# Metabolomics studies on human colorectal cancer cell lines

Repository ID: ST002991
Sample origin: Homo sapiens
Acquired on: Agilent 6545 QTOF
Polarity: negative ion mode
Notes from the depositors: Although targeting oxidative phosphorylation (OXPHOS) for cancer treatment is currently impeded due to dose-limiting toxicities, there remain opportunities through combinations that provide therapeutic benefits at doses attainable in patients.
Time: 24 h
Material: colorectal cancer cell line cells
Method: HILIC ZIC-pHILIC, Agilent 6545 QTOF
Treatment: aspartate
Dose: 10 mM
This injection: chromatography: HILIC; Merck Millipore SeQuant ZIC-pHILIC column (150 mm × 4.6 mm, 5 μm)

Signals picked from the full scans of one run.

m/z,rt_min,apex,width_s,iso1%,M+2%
297.191,4.40,1.2e5,12,-,-
341.159,4.40,6.8e4,12,-,-
235.189,4.42,1.4e4,11,-,-
214.144,4.52,4.1e4,5,14,-
303.144,4.52,2.0e4,5,24,-
241.144,4.53,4.7e4,4,17,-
241.162,4.53,2.3e4,4,-,-
214.162,4.53,2.0e4,5,11,-
289.129,4.53,1.4e4,4,19,-
237.124,4.54,8.2e4,11,13,-
237.143,4.54,4.2e4,7,18,-
61.989,4.54,2.1e4,143,-,-
211.097,4.55,1.2e4,5,16,-
119.036,4.78,1.8e5,1597,-,-
118.918,4.79,6.5e4,112,-,-
118.904,4.80,1.3e5,113,1,-
119.050,4.81,9.0e4,897,-,-
116.921,4.81,6.4e4,112,-,-
116.907,4.85,1.2e5,113,2,-
120.901,4.90,4.5e4,111,-,-
120.914,4.91,2.1e4,114,-,-
417.095,5.16,1.3e4,22,-,-
417.096,5.35,1.3e4,7,29,-
196.028,5.43,1.7e4,14,-,-
417.096,5.59,1.5e4,11,29,-
252.015,5.79,1.6e4,78,-,-
435.105,6.12,1.0e4,16,-,-
435.084,6.18,1.9e4,107,-,-
435.105,6.51,1.1e4,18,-,-
255.232,6.69,1.2e4,68,-,-
997.014,6.69,1.0e4,69,-,-
283.263,6.70,1.5e4,64,-,-
417.096,6.75,1.8e4,3,-,-
996.011,6.76,4.4e4,70,-,-
135.971,6.80,1.2e4,43,-,-
244.985,6.99,9.8e3,87,-,-
417.096,7.03,2.0e4,26,-,-
471.942,7.08,1.3e4,47,-,-
394.975,7.08,1.0e4,626,-,-
194.988,7.09,9.7e3,52,-,-
311.168,7.10,1.7e4,74,-,-
248.974,7.12,1.2e7,643,3,-
325.183,7.12,1.6e4,69,-,-
249.993,7.13,2.0e5,319,-,-
352.076,7.13,1.8e4,78,-,-
198.954,7.13,1.0e4,14,-,-
1169.975,7.15,6.6e4,73,22,-
560.900,7.15,2.4e4,7,-,-
337.904,7.17,1.1e5,14,4,45
560.874,7.17,5.1e4,16,-,-
337.926,7.17,4.9e4,13,5,44
562.873,7.17,2.2e4,15,-,-
196.029,7.17,9.7e3,7,-,-
344.978,7.18,1.1e4,413,-,-
280.983,7.18,1.0e4,76,-,-
353.048,7.19,2.5e5,5,21,6
237.124,7.19,1.8e5,4,13,-
353.071,7.19,1.3e5,5,19,-
237.143,7.19,8.9e4,4,13,16
371.082,7.19,1.2e4,6,24,-
388.968,7.19,1.2e4,5,-,-
127.040,7.19,1.0e4,3,-,-
143.021,7.19,1.0e4,3,-,-
227.129,7.19,1.0e4,5,-,-
190.054,7.20,8.0e4,3,10,-
297.170,7.20,5.2e4,4,13,-
190.071,7.20,3.8e4,3,-,-
61.989,7.20,2.9e4,7,-,-
297.189,7.20,2.4e4,3,-,-
371.059,7.20,2.2e4,5,24,-
341.160,7.20,1.7e4,4,22,-
1030.352,7.20,1.4e4,4,53,21
303.144,7.20,1.3e4,3,-,-
289.129,7.20,1.3e4,3,-,-
121.029,7.20,1.1e4,3,-,-
176.038,7.21,9.2e4,4,8,-
186.113,7.21,5.8e4,4,14,-
176.054,7.21,4.5e4,3,-,-
186.130,7.21,3.1e4,3,10,-
134.047,7.21,2.8e4,4,-,-
178.051,7.21,1.7e4,3,-,-
134.061,7.21,1.2e4,4,-,-
173.045,7.21,1.2e4,4,-,-
417.095,7.51,1.5e4,10,-,-
435.106,7.53,1.2e4,7,-,-
417.095,7.66,1.6e4,26,-,-
133.991,7.67,1.2e4,21,-,-
177.023,7.73,1.3e4,21,-,-
417.095,8.35,1.7e4,62,-,-
435.106,8.37,1.6e4,33,-,-
187.061,8.71,1.8e4,28,-,-
435.084,8.80,2.8e4,214,-,-
435.106,9.09,1.5e4,9,-,-
352.098,9.18,1.2e4,14,-,-
435.105,9.25,1.4e4,5,-,-
417.096,9.26,1.7e4,7,-,-
252.014,9.33,1.9e4,215,-,-
146.082,9.35,1.3e4,30,-,-
88.040,9.35,1.1e4,36,-,-
322.077,9.37,2.5e4,32,20,-
322.098,9.37,1.3e4,32,19,-
218.103,9.39,3.2e5,30,11,-
437.213,9.39,2.7e4,22,24,6
437.237,9.39,1.4e4,23,-,-
218.120,9.40,1.7e5,30,11,-
281.099,9.40,2.5e4,30,14,-
352.097,9.40,1.1e4,8,-,-
281.119,9.41,1.2e4,30,-,-
86.000,9.45,1.7e4,574,-,-
61.999,9.50,1.8e4,53,-,-
417.096,9.54,1.7e4,33,-,-
435.106,9.57,1.4e4,14,-,-
128.021,9.58,2.1e4,222,-,-
84.951,9.72,1.7e4,24,-,-
82.966,9.75,2.4e4,22,-,-
82.954,9.77,4.8e4,25,-,-
130.051,9.88,1.6e4,24,-,-
435.106,9.97,1.1e4,9,-,-
166.018,10.06,8.8e4,27,-,-
166.034,10.06,4.7e4,26,-,-
417.095,10.22,1.5e4,9,-,-
181.050,10.22,1.1e4,26,-,-
417.096,10.45,1.5e4,18,-,-
160.077,10.77,1.9e4,26,-,-
160.061,10.78,3.8e4,26,10,-
417.095,10.78,1.3e4,9,-,-
89.024,10.95,5.6e4,24,-,-
187.042,10.96,4.4e4,12,-,-
187.058,10.96,2.4e4,11,-,-
417.096,10.98,1.5e4,47,-,-
89.036,10.99,2.7e4,26,-,-
164.087,11.00,7.1e4,22,-,-
351.132,11.01,1.1e4,21,-,-
164.072,11.03,1.4e5,24,11,-
186.046,11.07,1.1e4,11,-,-
146.045,11.11,1.0e4,24,-,-
61.989,11.43,3.4e4,298,-,-
983.998,11.49,3.1e4,1600,-,-
217.083,11.72,1.1e4,22,-,-
130.087,11.84,1.3e5,22,8,-
136.121,11.84,1.6e4,22,-,-
111.020,11.84,1.4e4,24,-,-
130.100,11.85,6.2e4,22,7,-
136.107,11.85,3.4e4,23,-,-
150.017,11.85,1.0e4,25,-,-
128.035,11.88,8.9e5,18,5,-
128.049,11.88,3.5e5,23,7,1
155.010,11.88,1.3e4,25,11,-
279.059,11.90,1.8e4,18,-,-
302.000,12.00,2.6e4,28,18,-
302.020,12.06,1.3e4,28,-,-
131.009,12.06,1.0e4,24,-,-
190.014,12.08,1.2e4,589,-,-
126.905,12.10,2.2e4,592,-,-
417.095,12.10,1.4e4,8,29,-
126.919,12.10,1.2e4,566,-,-
417.096,12.29,1.3e4,11,-,-
187.072,12.32,1.6e4,19,-,-
84.046,12.45,1.3e4,23,-,-
130.087,12.46,1.3e5,22,7,-
130.100,12.46,6.3e4,22,8,-
146.061,12.52,2.3e5,23,-,-
147.049,12.52,2.7e4,23,-,-
74.025,12.53,2.8e4,22,-,-
74.035,12.53,1.4e4,20,-,-
98.037,12.54,9.9e3,21,-,-
146.046,12.55,4.3e5,23,-,-
320.011,12.55,1.4e4,26,-,-
116.035,12.56,3.7e4,22,7,-
116.048,12.56,1.7e4,22,-,-
147.064,12.56,1.3e4,24,-,-
98.025,12.58,1.9e4,21,-,-
124.992,12.78,1.5e4,20,-,-
417.096,12.78,1.4e4,40,-,-
148.059,12.86,2.7e4,21,-,-
322.009,12.86,1.1e4,21,-,-
148.044,12.89,5.6e4,22,-,-
157.050,12.95,2.7e4,37,-,-
171.081,12.98,7.3e4,20,-,-
171.066,12.99,1.4e5,20,9,-
203.082,12.99,2.9e4,24,-,-
127.076,13.00,2.2e4,20,11,-
127.091,13.02,1.1e4,20,-,-
157.065,13.03,1.3e4,34,-,-
203.100,13.06,1.4e4,26,-,-
157.025,13.17,1.5e4,22,10,-
151.026,13.22,2.0e4,21,-,-
417.096,13.24,1.3e4,19,-,-
151.041,13.25,9.8e3,22,-,-
122.085,14.05,2.7e4,20,-,-
149.045,14.05,1.2e4,21,-,-
116.085,14.08,4.3e4,21,-,-
116.072,14.09,8.2e4,22,-,-
122.099,14.11,1.3e4,20,-,-
417.096,14.17,1.2e4,20,26,-
114.056,14.36,7.3e4,20,-,-
114.070,14.37,3.5e4,20,-,-
417.095,14.47,1.2e4,4,-,-
287.071,14.56,9.8e3,22,17,-
287.052,14.57,2.0e4,21,16,-
417.094,14.59,1.1e4,6,-,-
135.030,14.63,6.4e5,20,4,1
135.044,14.63,2.3e5,22,5,1
111.020,14.63,1.1e4,22,-,-
239.003,14.64,2.8e4,23,15,-
239.022,14.64,1.5e4,22,-,-
334.991,14.67,1.4e4,21,-,-
308.994,14.68,1.3e4,23,-,-
85.029,14.68,1.1e4,30,13,-
316.981,14.68,1.1e4,23,-,-
129.019,14.72,2.3e4,30,8,-
129.033,14.73,1.1e4,30,-,-
180.067,14.84,1.3e5,23,10,-
180.083,14.84,6.8e4,22,10,-
354.053,14.88,1.0e4,20,23,-
354.031,14.89,2.1e4,20,20,-
245.062,14.90,2.5e4,17,8,-
245.043,14.93,4.9e4,18,8,4
115.004,14.95,2.9e4,29,-,-
71.014,14.95,9.7e3,33,-,-
115.016,14.97,1.4e4,30,-,-
352.097,15.18,1.1e4,10,-,-
163.025,15.20,1.0e4,23,-,-
352.076,15.21,2.4e4,51,-,-
172.958,15.25,1.3e5,49,-,-
417.095,15.25,1.3e4,5,-,-
172.973,15.35,6.1e4,49,-,-
154.947,15.35,5.1e4,47,-,-
165.040,15.36,6.9e4,17,-,-
165.055,15.36,3.3e4,17,-,-
173.958,15.36,1.4e4,46,-,-
417.095,15.36,1.3e4,5,-,-
313.930,15.37,1.2e4,41,-,-
154.962,15.38,2.6e4,46,-,-
136.937,15.38,1.6e4,45,-,-
292.891,15.39,1.0e4,32,-,-
215.049,15.57,3.5e4,19,9,-
215.032,15.59,7.0e4,18,-,-
308.097,15.60,3.9e4,23,14,-
217.029,15.61,2.3e4,19,10,-
308.117,15.61,1.9e4,23,16,-
217.047,15.61,1.3e4,39,-,-
208.950,15.66,7.6e4,33,-,-
955.969,15.68,8.8e4,30,-,-
210.931,15.68,6.2e4,34,-,-
289.068,15.68,1.4e4,18,-,-
417.095,15.68,1.3e4,18,-,-
210.949,15.69,3.3e4,30,-,-
209.934,15.69,1.6e4,32,-,-
208.934,15.70,1.5e5,34,-,-
288.908,15.70,2.7e4,39,16,11
957.966,15.71,3.1e4,31,21,4
286.931,15.71,2.9e4,39,-,-
435.083,15.71,1.3e4,57,-,-
287.910,15.72,9.9e3,39,-,-
286.911,15.74,5.8e4,39,-,-
956.971,15.74,1.8e4,30,-,-
288.927,15.74,1.4e4,40,-,-
172.830,15.75,1.2e4,37,-,-
346.871,15.75,1.1e4,35,-,-
232.943,15.78,3.0e4,59,-,-
346.076,15.78,1.2e4,20,-,-
78.919,15.78,1.1e4,22,-,-
232.924,15.80,6.0e4,58,-,-
346.055,15.81,2.5e4,18,-,-
170.833,15.81,1.6e4,37,-,-
291.065,15.82,1.6e4,21,10,-
80.917,15.82,1.4e4,28,-,-
369.042,15.83,1.0e4,20,-,-
223.068,15.91,1.1e5,19,-,-
223.086,15.91,5.8e4,18,-,-
225.065,15.94,4.1e4,20,-,-
540.052,16.01,1.4e4,20,21,-
662.100,16.06,1.8e4,19,29,-
187.091,16.08,4.7e4,22,-,-
187.108,16.08,2.4e4,22,-,-
417.095,16.09,1.2e4,8,-,-
249.027,16.10,4.4e5,263,-,-
195.051,16.10,1.5e4,41,-,-
165.056,16.12,1.7e4,19,-,-
165.040,16.13,3.5e4,19,-,-
292.890,16.18,1.3e4,19,-,-
136.937,16.19,2.5e4,20,-,-
136.951,16.19,1.3e4,20,-,-
171.021,16.21,2.1e4,19,6,-
174.957,16.21,1.4e4,21,-,-
173.957,16.22,2.0e4,20,-,-
172.958,16.23,1.9e5,20,-,-
172.973,16.23,9.4e4,20,11,9
313.930,16.23,1.2e4,20,-,-
318.095,16.24,2.5e4,20,14,5
154.947,16.25,8.0e4,21,-,-
154.962,16.25,4.2e4,21,-,-
171.006,16.25,4.1e4,20,6,-
318.116,16.26,1.3e4,20,13,-
292.036,16.33,1.8e4,16,-,-
215.032,16.36,2.4e4,36,-,-
165.019,16.37,3.2e4,19,-,-
118.051,16.40,4.0e5,25,-,-
118.064,16.40,2.0e5,23,-,-
298.134,16.40,7.8e4,12,12,-
292.015,16.40,3.5e4,15,18,-
61.999,16.40,2.6e4,44,-,-
74.025,16.41,3.0e4,21,5,-
121.029,16.41,1.6e4,22,-,-
101.025,16.41,1.2e4,41,-,-
298.114,16.42,1.5e5,19,13,3
215.050,16.42,1.3e4,35,-,-
74.036,16.42,1.2e4,22,-,-
61.989,16.43,4.8e4,46,-,-
242.051,16.44,1.4e4,39,-,-
417.094,16.45,1.1e4,5,-,-
337.904,16.49,1.2e4,82,-,-
560.872,16.50,1.8e4,74,-,-
188.056,16.53,7.3e4,16,10,-
188.073,16.53,3.6e4,16,14,-
679.104,16.54,1.4e4,18,32,18
231.080,16.54,1.4e4,14,14,-
161.045,16.55,9.3e4,22,-,-
231.062,16.55,2.7e4,13,13,5
361.006,16.55,1.4e4,24,22,13
283.029,16.55,1.1e4,38,-,-
304.081,16.55,1.1e4,17,-,-
308.077,16.57,9.9e4,18,-,-
161.061,16.57,4.6e4,24,-,-
367.105,16.57,3.4e4,43,15,-
304.060,16.57,2.1e4,17,-,-
635.141,16.58,2.8e4,14,27,16
613.159,16.58,1.9e4,12,29,16
367.127,16.58,1.7e4,37,-,-
143.046,16.58,1.7e4,20,-,-
288.065,16.58,1.1e4,18,-,-
306.117,16.59,3.8e5,9,-,-
306.075,16.60,2.6e6,18,9,-
307.098,16.60,1.3e5,18,-,-
272.088,16.60,5.3e4,18,15,-
328.057,16.60,4.3e4,22,15,-
328.078,16.60,2.2e4,22,-,-
657.122,16.60,1.6e4,15,27,16
350.039,16.60,1.5e4,24,-,-
261.072,16.60,1.2e4,15,-,-
272.107,16.62,2.6e4,18,-,-
309.079,16.63,1.2e4,20,-,-
113.024,16.72,1.6e4,46,-,-
88.041,16.75,3.2e4,23,-,-
71.014,16.77,1.8e4,23,6,-
89.025,16.78,2.5e4,39,-,-
89.037,16.78,1.2e4,39,-,-
179.072,16.80,2.0e4,16,-,-
179.056,16.81,4.1e4,16,-,-
88.052,16.83,1.6e4,24,-,-
244.058,16.85,1.6e4,19,12,-
96.970,16.86,4.5e4,20,-,-
95.962,16.86,1.2e4,20,-,-
78.960,16.87,2.8e4,19,-,-
182.058,16.87,1.6e4,19,-,-
78.970,16.87,1.5e4,21,-,-
96.982,16.92,2.6e4,20,-,-
177.040,16.94,1.2e4,20,10,-
326.108,16.96,2.9e4,16,-,-
326.127,16.97,2.3e4,24,-,-
147.064,16.98,4.4e4,21,16,-
146.046,16.99,2.0e6,20,4,-
146.071,16.99,3.8e5,8,-,-
102.056,16.99,1.5e5,20,-,-
102.069,16.99,7.7e4,20,5,-
128.035,17.01,1.0e5,21,7,-
128.049,17.01,5.2e4,22,-,-
315.080,17.03,1.1e4,14,-,-
174.040,17.05,7.0e4,16,8,2
174.057,17.06,3.6e4,16,12,-
314.096,17.06,1.2e4,14,-,-
168.028,17.06,1.2e4,20,-,-
325.145,17.13,4.8e4,20,-,-
127.051,17.14,4.5e4,20,-,-
127.065,17.14,2.2e4,18,-,-
108.013,17.14,1.5e4,23,-,-
145.062,17.16,9.3e5,14,-,-
145.076,17.16,3.6e5,18,-,-
325.124,17.16,9.2e4,20,-,-
167.044,17.16,1.4e4,22,-,-
313.113,17.17,1.4e4,15,-,-
426.044,17.17,1.1e4,20,-,-
319.026,17.17,1.0e4,22,31,-
426.021,17.23,2.2e4,19,18,-
292.058,17.23,1.1e4,14,-,-
125.011,17.24,1.9e4,28,-,-
304.069,17.25,2.0e4,15,-,-
126.005,17.27,2.9e4,26,-,-
304.089,17.27,1.0e4,16,14,-
124.007,17.29,8.1e5,20,-,-
124.021,17.29,3.1e5,27,3,5
79.958,17.31,5.7e4,27,-,-
79.969,17.31,2.8e4,26,-,-
114.019,17.33,1.2e4,21,-,-
279.026,17.36,1.5e4,18,-,-
271.003,17.36,9.7e3,23,-,-
133.047,17.37,1.6e4,20,-,-
115.017,17.39,1.3e4,18,-,-
132.030,17.40,9.4e5,16,3,-
